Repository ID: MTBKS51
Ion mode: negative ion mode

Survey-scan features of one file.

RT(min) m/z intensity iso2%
17.45 797.607 2.7e1 -
17.45 1036.712 2.1e1 -
17.46 946.663 5.1e1 -
17.46 1021.708 3.6e1 -
17.46 234.821 2.7e1 -
17.46 928.670 2.1e1 -
17.47 805.598 5.3e1 -
17.47 959.641 5.3e1 -
17.47 953.637 4.6e1 -
17.47 293.177 2.7e1 -
17.47 559.493 2.1e1 -
17.48 701.500 3.8e1 -
17.48 1795.345 2.3e1 -
17.48 906.668 2.3e1 -
17.49 957.671 7.0e1 -
17.49 791.583 3.9e1 -
17.49 993.714 3.2e1 -
17.50 986.607 9.3e1 -
17.50 117.922 4.0e1 -
17.50 528.453 3.3e1 -
17.50 874.638 6.7e1 -
17.50 944.650 6.5e1 -
17.50 788.566 5.7e1 -
17.50 691.562 5.4e1 -
17.50 871.657 5.4e1 -
17.50 1028.674 5.1e1 -
17.50 947.650 4.4e1 -
17.50 923.625 4.1e1 -
17.50 949.656 3.8e1 -
17.50 760.568 3.6e1 -
17.50 876.626 3.5e1 -
17.50 118.899 2.9e1 -
17.50 813.577 2.4e1 -
17.51 466.361 1.0e2 -
17.51 479.321 5.1e1 -
17.51 828.593 4.4e1 -
17.51 168.839 3.4e1 -
17.51 645.541 2.5e1 -
17.51 137.890 2.3e1 -
17.51 740.544 2.1e1 -
17.52 956.676 5.1e1 -
17.52 613.412 2.4e1 -
17.53 668.495 2.8e1 -
17.53 709.561 2.5e1 -
17.53 977.652 2.3e1 -
17.54 900.653 8.3e1 -
17.54 875.634 5.2e1 -
17.54 172.834 4.8e1 -
17.54 737.568 4.4e1 -
17.54 742.521 3.0e1 -
17.54 483.340 2.2e1 -
17.54 936.655 2.0e1 -
17.54 277.141 1.9e1 -
17.55 787.572 9.9e1 -
17.55 1037.709 2.3e1 -
17.55 830.623 3.6e1 -
17.55 339.197 2.9e1 -
17.55 598.499 1.4e1 -
17.56 695.545 5.6e1 -
17.56 482.334 5.2e1 -
17.56 727.502 5.2e1 -
17.56 656.515 4.9e1 -
17.56 802.587 3.1e1 -
17.56 857.615 3.0e1 -
17.56 453.331 2.8e1 -
17.57 775.561 4.6e1 -
17.57 791.573 4.1e1 -
17.57 1021.723 3.3e1 -
17.57 983.600 3.0e1 -
17.58 945.657 8.0e1 -
17.58 169.833 4.2e1 -
17.58 729.509 3.7e1 -
17.58 653.505 3.6e1 -
17.58 533.480 2.4e1 -
17.58 642.518 2.3e1 -
17.58 623.496 2.1e1 -
17.58 174.830 2.0e1 -
17.59 904.687 1.1e2 -
17.59 987.615 6.2e1 -
17.59 939.641 3.5e1 -
17.59 923.608 3.2e1 -
17.59 118.898 1.8e1 -
17.60 349.236 8.7e1 -
17.60 725.563 7.3e1 -
17.60 905.662 7.2e1 -
17.60 937.633 6.7e1 -
17.60 958.677 4.5e1 -
17.60 913.654 4.2e1 -
17.60 643.429 3.9e1 -
17.60 1035.696 3.6e1 -
17.60 935.667 3.5e1 -
17.60 967.660 3.1e1 -
17.60 543.437 2.8e1 -
17.60 1023.722 2.5e1 -
17.61 125.899 8.1e1 -
17.61 909.633 7.3e1 -
17.61 984.596 2.9e1 -
17.61 973.669 2.8e1 -
17.61 912.638 2.3e1 -
17.61 519.462 2.3e1 -
17.61 654.510 1.8e1 -
17.61 1017.578 1.6e1 -
17.61 123.903 1.1e2 -
17.61 874.629 7.0e1 -
17.61 225.795 6.6e1 -
17.61 951.654 5.5e1 -
17.61 946.656 5.4e1 -
17.61 849.611 3.7e1 -
17.61 979.662 2.6e1 -
17.61 976.610 1.6e1 -
17.62 221.799 8.3e1 -
17.62 225.798 7.4e1 -
17.62 668.519 3.1e1 -
17.63 861.621 1.1e2 -
17.63 943.651 9.6e1 -
17.63 909.643 7.9e1 -
17.63 944.667 6.1e1 -
17.63 485.289 4.6e1 -
17.63 726.540 4.1e1 -
17.63 200.853 3.4e1 -
17.63 468.320 3.4e1 -
17.63 797.411 2.5e1 -
17.64 931.670 1.1e2 -
17.64 952.670 4.7e1 -
17.64 717.509 4.0e1 -
17.64 561.510 3.0e1 -
17.64 169.837 2.7e1 -
17.64 234.817 2.7e1 -
17.64 587.540 1.7e1 -
17.65 803.575 7.1e1 -
17.65 883.644 5.5e1 -
17.65 920.668 5.3e1 -
17.65 709.546 5.1e1 -
17.65 199.808 4.2e1 -
17.65 741.572 2.7e1 -
17.66 843.597 1.1e2 -
17.66 945.648 7.6e1 -
17.66 819.608 5.3e1 -
17.66 667.514 4.8e1 -
17.66 117.923 4.7e1 -
17.66 729.513 4.4e1 -
17.66 961.652 4.3e1 -
17.66 793.566 3.2e1 -
17.66 264.168 1.9e1 -
17.66 830.613 4.5e1 -
17.66 485.284 3.9e1 -
17.67 919.660 9.4e1 -
17.67 807.602 4.8e1 -
17.67 854.601 3.3e1 -
17.67 876.643 3.1e1 -
17.67 751.583 2.7e1 -
17.67 1077.775 2.7e1 -
17.68 495.324 7.5e1 -
17.68 479.333 6.6e1 -
17.68 753.562 6.2e1 -
17.68 600.460 5.0e1 -
17.68 911.636 4.9e1 -
17.69 951.665 7.5e1 -
17.69 714.513 7.2e1 -
17.69 798.586 4.5e1 -
17.69 948.632 4.3e1 -
17.69 724.542 4.2e1 -
17.69 934.658 3.9e1 -
17.69 926.653 3.6e1 -
17.69 956.679 3.4e1 -
17.69 689.495 3.2e1 -
17.69 979.697 2.6e1 -
17.69 199.850 2.6e1 -
17.70 629.454 8.4e1 -
17.70 170.835 6.6e1 -
17.70 437.332 5.7e1 -
17.70 168.839 4.5e1 -
17.70 776.572 4.0e1 -
17.70 339.193 3.9e1 -
17.70 765.547 3.2e1 -
17.70 734.522 2.9e1 -
17.70 483.341 2.8e1 -
17.70 174.831 2.6e1 -
17.70 980.667 2.5e1 -
17.70 622.500 1.9e1 -
17.71 816.598 8.2e1 -
17.71 760.549 6.9e1 -
17.71 755.580 6.5e1 -
17.71 600.469 6.2e1 -
17.71 907.660 6.2e1 -
17.71 848.610 5.8e1 -
17.71 739.558 5.3e1 -
17.71 761.565 5.1e1 -
17.71 939.639 4.7e1 -
17.71 545.460 4.5e1 -
17.71 168.835 3.4e1 -
17.71 406.275 3.2e1 -
17.71 595.491 2.1e1 -
17.71 571.491 2.1e1 -
17.72 467.319 9.7e1 -
17.72 803.564 8.3e1 -
17.72 135.894 8.3e1 -
17.72 874.642 8.2e1 -
17.72 681.505 7.2e1 -
17.72 844.596 7.1e1 -
17.72 773.569 6.6e1 -
17.72 949.649 6.1e1 -
17.72 884.650 5.7e1 -
17.72 579.448 4.7e1 -
17.72 234.819 4.3e1 -
17.72 635.428 4.2e1 -
17.72 960.651 4.2e1 -
17.72 1036.716 3.3e1 -
17.72 942.678 2.9e1 -
17.72 977.703 2.4e1 -
17.72 932.673 8.7e1 -
17.72 799.580 8.4e1 94
17.72 614.434 7.8e1 -
17.72 667.515 7.4e1 -
17.72 930.662 7.3e1 -
17.72 795.589 6.9e1 -
17.72 714.503 6.6e1 -
17.72 953.645 6.1e1 -
17.72 913.645 5.4e1 -
17.72 947.657 4.7e1 -
17.72 925.640 4.6e1 -
17.72 946.668 4.1e1 -
17.73 671.504 8.1e1 -
17.73 466.338 6.4e1 -
17.73 951.649 6.0e1 -
17.73 853.595 5.3e1 -
17.73 797.592 5.1e1 -
17.73 653.498 4.5e1 -
17.73 834.613 4.0e1 -
17.73 973.681 3.0e1 -
17.73 174.827 2.8e1 -
17.73 137.891 2.7e1 -
17.73 820.643 1.8e1 -
17.73 153.868 1.8e1 -
17.74 883.636 8.4e1 -
17.74 799.591 7.5e1 -
17.74 735.543 4.4e1 -
17.74 693.511 4.4e1 -
17.74 881.606 2.6e1 -
17.75 759.553 1.0e2 -
17.75 929.662 1.0e2 -
17.75 263.164 7.0e1 -
17.75 959.633 5.8e1 -
17.75 1021.719 5.7e1 -
17.75 775.557 5.4e1 -
17.75 979.666 3.3e1 -
17.75 1063.758 2.6e1 -
17.75 694.545 2.4e1 -
17.75 293.177 2.1e1 -
17.76 641.488 9.5e1 -
17.76 817.593 8.7e1 -
17.76 172.830 5.1e1 -
17.76 339.200 5.0e1 -
17.76 781.587 4.9e1 -
17.76 791.575 4.6e1 -
17.76 828.600 4.4e1 -
17.76 113.925 4.3e1 -
17.76 926.639 3.1e1 -
17.76 605.513 2.5e1 -
17.77 170.831 5.7e1 -
17.77 944.675 4.8e1 -
17.77 682.520 4.5e1 -
17.77 101.931 3.9e1 -
17.77 113.924 3.3e1 -
17.77 1023.725 3.1e1 -
17.77 144.924 3.1e1 -
17.77 1037.697 3.0e1 -
17.77 559.483 3.0e1 -
17.77 666.541 2.6e1 -
17.77 811.589 2.5e1 -
17.77 527.436 8.7e1 -
17.77 933.670 7.6e1 -
17.77 753.572 7.2e1 -
17.77 349.231 6.5e1 -
17.78 833.616 9.7e1 -
17.78 199.805 6.3e1 -
17.78 790.568 3.6e1 -
17.79 843.590 8.9e1 -
17.79 805.598 6.8e1 -
17.79 777.584 6.7e1 -
17.79 164.836 3.4e1 -
17.81 199.850 6.9e1 -
17.82 147.903 6.0e1 -
17.84 312.735 9.1e1 -
17.85 118.903 2.3e1 -
17.86 166.834 9.9e1 -
17.86 198.813 8.4e1 -
17.87 122.893 3.0e1 -
17.88 290.712 4.7e1 -
17.88 171.832 1.6e1 -
17.89 116.926 6.3e1 -
17.89 157.863 2.0e1 -
17.90 279.760 7.4e1 -
17.90 179.841 6.0e1 -
17.90 143.868 4.4e1 -
17.90 233.780 2.6e1 -
17.90 123.879 1.8e1 -
17.91 291.792 1.8e1 -
17.92 128.876 7.7e1 -
17.92 172.871 3.6e1 -
17.92 244.800 3.0e1 -
17.92 209.833 2.4e1 -
17.93 128.879 7.4e1 -
17.93 289.796 5.3e1 -
17.94 297.827 7.0e1 -
17.94 523.677 3.4e1 -
17.94 134.876 8.4e1 -
17.94 207.832 5.9e1 -
17.94 138.868 5.1e1 -
17.94 163.842 4.7e1 -
17.95 541.701 3.9e1 -
17.95 182.855 3.1e1 -
17.95 138.905 2.7e1 -
17.95 478.703 1.8e1 -
17.95 347.792 1.6e1 -
17.96 136.909 6.7e1 -
17.96 180.854 3.8e1 -
17.96 135.901 3.8e1 -
17.96 208.837 3.2e1 -
17.96 638.622 3.0e1 -
17.96 794.527 2.3e1 -
17.96 703.609 2.0e1 -
17.97 180.898 7.5e1 -
17.97 138.872 5.1e1 -
17.97 134.871 5.1e1 -
17.97 252.828 3.8e1 -
17.97 679.602 2.7e1 -
17.97 375.777 2.2e1 -
17.97 137.899 2.0e1 -
17.97 554.660 1.9e1 -
17.97 652.624 1.7e1 -
17.97 376.790 1.6e1 -
17.98 253.835 6.1e1 -
17.98 433.738 2.4e1 -
17.98 556.680 2.1e1 -
17.98 706.589 2.0e1 -
17.98 714.577 2.0e1 -
17.98 948.450 1.7e1 -
17.98 605.688 1.5e1 -
17.99 558.680 3.3e1 -
17.99 103.919 2.5e1 -
17.99 615.713 2.3e1 -
17.99 539.695 2.0e1 -
17.99 297.823 6.2e1 -
17.99 182.897 3.2e1 -
18.00 420.781 3.4e1 -
18.00 706.608 1.9e1 -
18.01 190.928 1.0e2 -
18.01 146.938 9.2e1 -
18.01 218.867 5.2e1 -
18.01 172.833 4.8e1 -
18.01 174.826 2.4e1 -
18.01 527.684 1.9e1 -
18.01 101.942 1.9e1 -
18.01 538.704 1.7e1 -
18.01 624.634 1.4e1 -
18.02 352.854 4.1e1 -
18.02 435.723 2.2e1 -
18.02 607.676 1.9e1 -
18.02 742.555 1.8e1 -
18.02 746.550 1.5e1 -
18.03 263.868 7.5e1 -
18.03 174.875 4.0e1 -
18.03 264.860 1.7e1 -
18.03 274.864 1.6e1 -
18.04 263.864 8.8e1 -
18.04 173.870 7.3e1 -
18.04 262.856 7.0e1 -
18.04 129.880 3.5e1 -
18.04 182.894 2.2e1 -
18.04 412.758 1.9e1 -
18.04 580.664 1.9e1 -
18.04 332.794 1.7e1 -
18.04 796.513 1.6e1 -
18.04 482.701 1.5e1 -
18.05 307.854 7.8e1 -
18.05 207.830 3.5e1 -
18.05 336.850 3.4e1 -
18.05 103.922 2.6e1 -
18.05 354.773 1.9e1 -
18.05 601.670 1.9e1 -
18.05 615.698 4.3e1 -
18.05 145.930 3.8e1 -
18.05 425.694 2.0e1 -
18.06 262.860 8.1e1 -
18.06 570.702 5.0e1 -
18.06 174.879 4.4e1 -
18.06 541.703 4.1e1 -
18.06 469.777 3.7e1 -
18.06 116.925 2.4e1 -
18.06 290.793 2.0e1 -
18.06 597.644 1.5e1 -
18.07 186.877 2.0e1 -
18.07 644.663 1.8e1 -
18.07 319.793 1.6e1 -
18.08 160.842 1.7e1 -
18.09 103.919 2.2e1 -
18.09 443.751 2.0e1 -
18.09 650.633 1.8e1 -
18.09 380.802 1.7e1 -
